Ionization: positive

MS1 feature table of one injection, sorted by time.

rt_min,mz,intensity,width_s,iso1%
14.57,101.509,1.5e1,15,-
14.57,399.305,1.3e1,3,-
14.57,504.462,1.1e1,4,-
14.58,270.104,2.0e1,4,45
14.58,286.910,1.4e1,5,-
14.60,541.208,2.2e1,13,-
14.60,534.507,1.3e1,3,-
14.60,182.197,1.1e1,5,-
14.60,115.969,3.0e1,21,-
14.60,536.533,1.1e1,3,-
14.60,167.991,1.1e1,4,-
14.60,156.994,1.0e1,10,-
14.61,492.461,1.2e1,4,-
14.61,546.503,1.0e1,12,-
14.62,141.988,4.2e1,6,-
14.62,112.519,3.3e1,8,-
14.62,576.555,1.2e1,7,-
14.62,560.512,1.1e1,6,-
14.65,256.267,4.3e1,5,-
14.65,338.349,1.4e1,5,-
14.65,590.570,1.3e1,7,-
14.65,496.485,1.2e1,3,-
14.65,113.967,1.2e1,11,-
14.65,311.263,4.0e1,3,-
14.65,568.571,1.3e1,8,-
14.66,117.963,1.5e1,22,-
14.66,632.623,1.5e1,6,-
14.66,498.515,1.4e1,5,-
14.67,223.993,2.9e1,15,-
14.67,284.918,2.6e1,8,-
14.67,494.492,1.1e1,6,-
14.67,522.510,1.0e1,9,-
14.68,638.307,3.8e1,5,-
14.68,539.198,2.9e1,17,-
14.68,101.072,2.7e1,24,-
14.68,639.168,1.3e1,6,-
14.69,245.889,3.2e1,6,-
14.69,726.468,1.2e1,5,-
14.70,311.256,2.2e1,4,-
14.70,563.550,9.1e0,5,-
